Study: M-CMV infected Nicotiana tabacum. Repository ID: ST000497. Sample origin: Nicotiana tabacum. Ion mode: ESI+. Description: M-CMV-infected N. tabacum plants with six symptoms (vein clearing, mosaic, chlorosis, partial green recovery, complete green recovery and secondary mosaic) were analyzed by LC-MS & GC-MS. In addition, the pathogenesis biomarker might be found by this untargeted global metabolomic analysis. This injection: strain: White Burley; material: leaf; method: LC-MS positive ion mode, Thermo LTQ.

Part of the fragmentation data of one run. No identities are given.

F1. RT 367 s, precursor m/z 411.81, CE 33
311.29 50
354.52 49
367.15 55
369.35 75
384.58 100
385.46 69
396.29 49
397.30 85
398.25 98
411.76 40

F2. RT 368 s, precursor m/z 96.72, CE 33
95.89 100
97.01 59

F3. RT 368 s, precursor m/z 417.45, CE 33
175.06 11
304.11 6
305.28 100
306.37 12
338.40 3
356.11 4
381.55 4
399.06 3

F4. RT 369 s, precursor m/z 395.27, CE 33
152.03 4
152.92 100
264.45 11
265.05 21

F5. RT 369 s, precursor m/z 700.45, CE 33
357.36 4
429.35 9
681.62 3
683.45 100

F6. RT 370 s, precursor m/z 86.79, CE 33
85.92 5
86.88 100

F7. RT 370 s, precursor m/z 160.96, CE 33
127.97 4
128.95 100

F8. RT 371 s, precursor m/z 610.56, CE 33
313.32 28
314.40 25
335.43 24
336.32 28
355.07 17
574.61 53
575.57 10
591.83 11
592.56 100
593.59 14

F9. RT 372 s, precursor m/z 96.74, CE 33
94.78 3
96.88 100

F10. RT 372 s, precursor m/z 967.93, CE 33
521.44 6
525.58 4
682.49 4
683.48 100
684.53 30
687.60 42
688.60 13
805.82 8
806.86 4

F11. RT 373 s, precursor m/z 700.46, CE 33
357.56 3
429.42 6
683.45 100

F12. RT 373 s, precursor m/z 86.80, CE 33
85.86 4
86.88 100

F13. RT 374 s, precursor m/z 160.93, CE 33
128.01 4
128.91 100
142.98 3

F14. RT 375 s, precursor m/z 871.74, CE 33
533.47 59
534.44 17
591.79 3
592.68 25
593.48 100
594.43 31

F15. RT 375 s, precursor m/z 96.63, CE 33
95.18 7
95.87 100
96.87 37

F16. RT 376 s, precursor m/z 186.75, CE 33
87.90 8
123.25 7
151.09 6
153.92 42
154.92 48
168.24 37
169.01 100
169.99 17
172.02 4
173.06 4

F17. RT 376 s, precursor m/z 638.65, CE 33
263.35 6
337.38 54
339.50 5
341.42 100
359.23 4
602.81 19
603.66 58
620.79 41
621.70 15

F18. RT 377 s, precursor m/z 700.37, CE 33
269.21 3
357.41 24
358.32 3
375.17 3
429.27 42
430.35 9
681.32 11
682.73 16
683.53 100

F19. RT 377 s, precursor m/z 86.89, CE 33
68.96 1
86.85 100

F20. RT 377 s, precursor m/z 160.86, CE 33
127.91 6
128.93 100
142.95 7
144.02 5
161.12 3

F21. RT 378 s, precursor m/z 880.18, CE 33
287.06 7
579.01 8
601.54 100
602.66 26
603.74 6
618.93 7
623.41 7
641.60 6
833.02 7
861.43 24

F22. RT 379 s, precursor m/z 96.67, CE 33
95.88 100
96.89 51

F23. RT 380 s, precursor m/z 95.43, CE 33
67.05 100
82.98 87

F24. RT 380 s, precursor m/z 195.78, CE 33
163.25 14
163.92 100
181.90 3

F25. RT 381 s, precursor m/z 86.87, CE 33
55.04 1
57.00 1
57.91 1
58.95 1
67.94 1
69.01 1
70.06 1
86.77 100

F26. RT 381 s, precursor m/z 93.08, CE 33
74.07 1
75.03 1
92.85 100

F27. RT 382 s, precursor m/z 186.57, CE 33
87.89 3
123.02 4
151.11 6
153.84 100
155.04 17
159.02 3
167.93 12
168.94 78
170.02 6
171.83 15

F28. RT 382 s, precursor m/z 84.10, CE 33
83.88 100

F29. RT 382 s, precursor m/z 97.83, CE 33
54.95 1
68.87 1
97.86 100

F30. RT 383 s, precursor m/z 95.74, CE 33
66.96 1
95.88 100
